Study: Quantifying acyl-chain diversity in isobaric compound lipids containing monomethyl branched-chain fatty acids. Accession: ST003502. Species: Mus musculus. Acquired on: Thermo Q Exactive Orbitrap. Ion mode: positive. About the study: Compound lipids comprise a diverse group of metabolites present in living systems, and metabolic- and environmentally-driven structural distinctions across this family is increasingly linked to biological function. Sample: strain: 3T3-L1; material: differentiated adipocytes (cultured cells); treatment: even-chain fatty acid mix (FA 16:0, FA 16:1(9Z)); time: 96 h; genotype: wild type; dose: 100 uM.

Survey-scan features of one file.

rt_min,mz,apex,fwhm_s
3.01,401.1237,2.9e5,8
3.01,374.1629,2.0e5,8
3.01,469.1112,1.8e5,9
3.03,412.3259,3.5e5,9
3.03,770.5484,3.3e5,18
3.03,900.6347,3.3e5,22
3.03,432.2500,3.0e5,9
3.03,659.3749,2.4e5,9
3.03,536.3208,1.7e5,8
3.04,747.5326,8.3e5,19
3.04,770.0472,7.6e5,19
3.04,334.2942,6.8e5,9
3.04,654.4199,5.8e5,11
3.04,514.3942,3.2e5,9
3.04,640.7912,3.1e5,23
3.04,944.6608,3.0e5,22
3.04,375.1980,2.7e5,9
3.04,951.6687,2.1e5,20
3.04,767.2034,1.8e5,15
3.05,725.5197,7.5e5,19
3.05,719.0133,7.4e5,18
3.05,697.0003,7.2e5,17
3.05,594.4308,6.3e5,15
3.05,732.5463,5.4e5,11
3.05,799.0683,5.4e5,19
3.05,776.5511,4.8e5,20
3.05,827.5877,3.9e5,18
3.05,591.7591,2.6e5,20
3.05,878.6207,2.5e5,17
3.05,492.3628,2.2e5,15
3.05,387.1921,1.9e5,8
3.05,701.4038,1.9e5,11
3.05,659.8040,1.8e5,19
3.05,564.3522,1.7e5,9
3.07,572.7462,3.3e5,20
3.07,697.5024,2.9e5,18
3.07,519.0419,2.6e5,18
3.08,645.4646,9.0e5,18
3.08,543.3970,5.0e5,15
3.08,521.3836,3.0e5,15
3.08,557.7365,2.5e5,22
3.08,625.7816,2.3e5,21
3.08,470.3679,2.2e5,9
3.08,230.2474,2.0e5,14
3.10,623.4517,6.7e5,16
3.10,726.0214,6.1e5,18
3.10,777.0555,4.1e5,20
3.10,828.0894,3.3e5,22
3.10,290.2682,3.1e5,7
3.10,805.5748,2.6e5,21
3.10,879.1234,2.6e5,21
3.10,704.5076,2.4e5,16
3.10,449.1481,2.2e5,9
3.10,856.6088,2.1e5,18
3.11,572.4153,6.4e5,17
3.11,550.2685,3.1e5,8
3.11,601.9408,3.1e5,17
3.11,790.5878,2.6e5,12
3.11,592.0935,2.5e5,22
3.11,523.7138,1.9e5,18
3.14,674.4833,7.9e5,20
3.14,550.9067,1.9e5,16
3.16,857.1104,1.7e5,19
3.17,577.0839,1.8e5,15
3.17,652.4726,4.8e5,20
3.17,754.5406,4.1e5,21
3.17,543.0611,1.7e5,19
3.18,703.5066,5.1e5,20
3.18,452.3210,3.8e5,15
3.18,550.4048,3.0e5,17
3.19,601.4388,4.4e5,18
3.20,338.2658,4.3e5,14
3.20,652.9746,3.5e5,20
3.20,755.0424,3.3e5,21
3.20,806.0764,2.4e5,22
3.20,733.0296,2.0e5,37
3.20,298.2734,4.9e5,14
3.20,499.3709,1.7e5,16
3.21,630.9618,2.0e5,30
3.22,361.3416,3.7e5,13
3.22,316.2840,3.4e5,13
3.26,681.4940,2.9e5,32
3.26,579.4258,2.4e5,25
3.26,528.3907,1.8e5,24
3.28,630.4587,2.7e5,33
3.30,732.5257,2.1e5,41
3.32,437.3726,1.8e5,18
3.34,293.2081,1.9e5,11
3.36,624.4100,3.5e5,16
3.45,388.2113,3.1e5,12
3.45,302.3048,2.3e5,15
3.67,542.3238,1.9e5,17
3.76,288.2528,2.2e5,12
3.76,316.3205,2.2e5,17
3.83,620.4361,2.1e5,17
3.87,399.2499,2.5e5,15
3.89,267.1715,7.9e5,12
3.94,576.4100,1.8e5,19
4.03,296.2579,1.9e5,30
4.08,301.1404,2.1e5,14
4.35,496.3293,2.2e5,18
4.35,516.3054,2.0e5,18
4.41,568.3392,1.8e5,19
4.59,452.2767,2.2e5,18
4.63,634.4522,1.7e5,1
4.65,544.3395,4.9e5,20
4.80,281.2948,3.3e5,20
4.92,520.3395,3.4e5,22
4.98,502.2924,2.2e5,20
5.29,299.2768,1.8e5,17
5.30,263.2364,1.7e5,17
5.31,343.3312,9.6e5,16
5.31,330.3360,2.5e6,20
5.31,280.2630,1.1e6,16
5.31,298.2735,9.2e5,17
5.32,320.2554,3.3e5,17
5.34,530.2872,3.1e5,21
5.37,508.3392,7.7e5,20
5.62,283.2240,2.3e5,14
6.08,402.3573,4.5e5,25
6.30,367.1762,3.0e5,18
6.31,551.4449,2.3e5,12
6.32,413.1818,4.5e5,18
6.32,605.4295,2.7e5,12
6.32,496.3392,3.9e5,18
6.33,284.2272,5.5e5,19
6.36,345.1943,1.5e6,16
6.36,261.2420,1.8e5,15
6.38,403.1528,1.8e5,19
6.39,414.2690,2.4e5,26
6.49,346.3310,7.0e5,20
6.81,360.3619,1.5e6,28
6.86,522.3552,1.8e6,21
7.04,496.3395,1.5e6,21
7.08,497.3427,4.2e5,20
7.43,428.3730,2.2e5,33
7.50,220.1819,6.9e5,16
7.52,454.2922,2.0e5,20
7.61,219.1737,1.7e6,22
7.62,529.3988,2.4e5,22
7.65,272.2580,7.0e5,15
8.17,637.3043,2.0e6,25
8.17,683.3654,1.6e6,25
8.17,724.4089,6.4e5,25
8.17,655.3342,5.7e5,24
8.17,681.3420,4.0e5,25
8.17,710.3934,3.0e5,25
8.19,696.3779,2.9e5,25
8.23,738.4246,6.2e5,25
8.23,684.3682,3.5e5,26
8.23,425.2864,2.7e5,18
8.23,659.2861,2.5e5,24
8.23,668.3465,2.2e5,25
8.23,654.3309,1.5e6,25
8.23,420.3310,7.9e5,18
8.23,403.3045,1.8e5,18
8.26,421.3345,1.9e5,19
8.28,448.3623,5.9e5,19
8.29,309.3256,2.3e5,21
8.93,315.2368,2.0e5,13
8.94,301.2364,1.4e6,15
8.94,333.2818,3.1e5,15
8.95,346.2940,1.3e6,16
8.95,374.3253,8.8e5,16
8.95,359.2892,2.4e5,16
8.95,242.1824,1.8e5,13
8.96,353.2079,5.1e5,15
8.97,302.2396,2.8e5,15
8.98,338.2371,1.4e6,15
8.98,362.3156,5.3e5,16
8.98,241.1791,1.2e6,14
9.00,332.2785,1.5e6,15
9.00,388.3409,4.3e5,16
9.00,260.1929,9.6e5,16
9.00,402.3567,2.1e5,15
9.01,360.3727,2.3e5,19
9.06,359.3704,1.9e6,19
9.07,510.3543,3.5e5,18
9.14,438.2968,6.2e5,17
9.77,314.3412,3.0e5,17
10.22,430.3885,5.4e5,19
10.32,515.3506,2.4e5,16
10.32,385.2877,2.0e5,15
10.34,537.3326,2.4e5,16
10.60,374.3621,2.1e6,16
10.74,650.4383,1.7e5,30
11.24,524.3704,2.3e6,16
11.25,546.3523,1.9e5,15
11.44,382.4400,6.8e5,18
11.45,336.3253,1.8e5,14
11.46,354.3359,2.9e5,14
11.67,546.3991,1.6e5,21
11.79,482.3232,5.3e5,15
11.89,353.2654,4.5e5,11
11.90,442.4049,1.7e5,13
12.42,368.4242,5.7e5,14
12.60,343.2834,4.2e5,10
12.61,388.3413,2.7e5,10
12.63,431.3831,1.7e5,10
13.31,628.1933,1.9e5,12
13.34,466.3282,2.1e5,11
13.43,431.3831,2.3e5,9
13.68,517.3659,3.3e5,7
13.70,387.3031,2.3e5,8
13.71,539.3477,6.4e5,6
13.72,288.9212,2.8e5,636
13.75,363.2518,5.6e5,118
13.78,236.0830,5.6e5,14
13.78,405.2440,3.9e5,15
13.81,408.3096,3.5e5,73
13.82,413.3179,2.3e5,8
13.83,565.3633,5.7e5,7
13.85,543.3813,3.1e5,8
13.89,284.2939,2.3e5,8
13.96,385.2339,2.9e5,114
14.12,678.4712,2.7e5,18
14.41,556.5074,1.9e5,17
14.61,391.3098,2.9e5,14
14.63,391.3041,2.3e5,9
14.64,431.2367,2.1e5,11
14.65,261.1477,4.1e5,11
14.65,543.2226,1.9e5,13
14.65,391.2621,2.5e5,3
14.67,454.2917,2.4e5,13
14.67,393.2888,1.8e6,14
14.67,391.2564,3.0e5,12
14.67,466.3783,1.9e5,17
14.88,259.1897,3.5e5,7
14.89,371.3145,2.5e6,7
14.89,416.3721,1.7e6,7
14.89,393.2956,1.0e6,6
14.89,783.5729,2.7e5,7
14.89,430.3878,2.3e5,7
15.08,381.2967,2.1e5,5
15.11,876.7987,2.2e5,4
15.13,723.5987,2.0e5,7
15.14,701.6174,3.7e5,7
15.20,702.2115,3.8e5,8
15.25,722.4293,2.4e5,8
15.25,708.4134,2.3e5,6
15.27,666.3667,2.3e5,7
15.27,621.3089,2.2e5,8
15.28,806.5508,2.5e5,87
15.31,391.3042,2.4e5,3
15.34,422.3252,1.2e6,138
15.35,413.2939,1.9e5,142
15.37,391.3044,2.2e5,2
15.41,368.4238,3.8e5,9
15.44,454.2918,2.5e5,94
15.51,338.3403,1.9e5,7
15.54,543.2226,2.0e5,86
15.57,416.3725,2.0e5,55
15.57,391.2490,1.8e5,8
15.58,471.2235,1.7e5,95
15.59,391.3041,2.1e5,4
15.61,430.2424,1.0e6,99
15.64,584.5385,2.7e5,7
15.64,431.2370,2.4e5,95
15.64,413.2421,1.9e5,95
15.70,393.2888,2.3e6,244
15.73,423.3284,3.3e5,107
15.77,391.3100,4.0e5,130
15.77,391.2622,3.4e5,36
15.81,371.3146,3.9e5,89
15.81,415.2712,1.1e6,167
15.81,436.3095,1.9e5,108
15.82,312.3251,2.5e5,6
15.83,391.2490,1.7e5,11
15.88,391.2568,4.0e5,143
15.90,391.3176,1.7e5,14
15.91,391.3044,2.5e5,3
16.01,558.5231,2.5e5,12
16.09,584.5387,1.9e5,11
16.11,368.4240,3.5e5,52
16.13,391.3046,2.2e5,3
16.41,829.5832,3.6e5,4
16.41,219.1738,3.2e5,6
16.42,801.5509,8.1e5,5
16.42,822.4800,4.6e5,6
16.42,806.5061,2.3e5,6
16.47,312.3251,1.8e5,7
16.49,776.2304,4.3e5,6
16.65,391.3048,2.2e5,32
16.66,465.3757,1.4e6,245
16.67,435.3209,1.1e6,194
16.70,338.3406,2.7e5,8
16.71,419.3144,9.8e5,137
16.71,466.3785,2.6e5,192
16.81,399.3458,3.8e5,106
16.85,673.5265,1.8e5,5
16.98,441.2963,3.5e5,72
16.98,420.3180,2.9e5,104
17.01,586.5546,2.4e5,6
17.04,311.2572,2.9e5,5
17.04,338.3406,1.9e5,46
17.13,226.9509,1.8e5,247
17.21,455.3122,1.6e5,58
17.28,433.3305,4.0e5,89
17.44,850.2494,4.8e5,6
17.46,780.5373,2.5e5,6
17.47,752.5210,2.4e5,6
17.56,687.5421,2.2e5,7
17.61,800.5186,4.6e5,5
17.61,547.4711,2.0e5,5
17.63,728.5210,5.0e5,7
17.66,612.5549,1.9e5,5
17.71,716.5213,7.2e5,6
17.72,597.4867,2.5e5,6
17.74,781.5406,1.8e5,5
17.77,717.5531,4.8e5,6
17.79,444.4037,2.8e5,6
17.81,427.3773,2.0e6,6
17.81,472.4350,1.0e6,6
17.81,449.3595,7.2e5,6
17.81,500.4662,1.6e5,5
17.82,448.3493,1.3e6,50
17.82,534.4508,4.3e5,45
17.82,315.2522,3.0e5,6
17.83,520.4352,4.4e5,44
17.84,469.3279,2.0e6,41
17.84,859.6047,5.9e5,40
17.84,547.4712,4.4e5,5
17.84,485.3019,3.2e5,40
17.85,548.4663,3.0e5,41
17.89,781.4574,1.8e5,7
17.91,736.4900,2.3e6,5
17.91,758.4720,7.2e5,6
17.91,780.4540,4.0e5,6
17.91,493.4069,1.3e6,244
17.93,778.5373,1.8e5,6
17.94,728.5216,2.1e5,5
17.95,494.4104,2.4e5,137
17.99,679.5092,1.8e5,7
18.00,597.4870,3.0e5,7
18.02,675.5427,2.5e6,6
18.02,512.5030,1.1e6,6
18.02,697.5245,7.0e5,6
18.02,678.5061,4.5e5,7
18.03,805.5549,1.5e6,7
18.03,826.5348,4.4e5,6
18.03,429.3719,3.4e5,5
18.06,788.5192,2.5e5,6
18.06,776.5191,2.0e5,6
18.07,754.5371,1.3e6,6
18.08,766.5370,1.7e6,6
18.08,507.4231,2.0e5,63
18.09,623.5029,1.8e5,8
18.10,716.5216,2.5e5,7
18.10,391.3047,2.1e5,25
18.11,339.2887,4.5e5,9
18.12,311.2574,3.9e5,9
18.13,506.4195,5.1e5,74
18.13,794.4911,2.6e5,6
18.13,726.5035,1.4e6,6
18.14,436.3295,2.8e5,8
18.14,561.4872,1.8e5,6
18.15,784.4616,1.9e5,6
18.17,792.5546,4.3e5,7
18.18,924.2687,5.6e5,6
18.19,742.5368,3.4e5,8
18.19,781.4992,2.1e5,5
18.19,791.5270,3.3e5,4
18.19,739.5130,3.0e5,4
18.20,811.4801,3.0e5,9
18.20,776.5182,2.3e5,6
18.21,812.4773,3.1e5,8
18.21,738.0283,1.7e5,4
18.22,1453.0696,1.7e5,4
18.23,704.5674,2.0e5,7
18.24,768.4921,1.7e6,6
18.24,820.5062,1.5e6,7
18.24,753.0198,8.1e5,6
18.24,810.4773,7.6e5,8
18.24,837.4953,3.5e5,8
18.24,611.5027,2.8e5,5
18.24,814.4871,2.1e5,6
18.24,888.4923,1.7e5,7
18.24,1432.0896,1.7e5,3
18.25,1460.0670,1.7e6,4
18.25,1482.0491,1.5e6,4
18.25,1153.7190,1.1e6,5
18.25,1117.2832,5.2e5,4
18.25,788.5908,1.9e5,6
18.25,794.5529,1.9e5,6
18.25,749.5101,1.7e5,5
18.26,700.5717,3.0e5,6
18.26,462.3651,2.3e5,51
18.26,1482.5514,2.0e5,3
18.28,1175.7005,5.7e5,6
18.28,731.5932,2.8e5,4
18.28,830.5682,2.6e5,8
18.28,520.5079,2.5e5,7
18.28,682.5607,2.2e5,6
18.28,822.5125,1.8e5,7
18.29,461.3617,6.5e5,53
18.29,777.5241,2.2e5,5
18.31,802.5343,2.0e6,6
18.32,784.4874,9.9e5,6
18.32,818.5084,2.4e5,5
18.33,712.4901,4.3e5,6
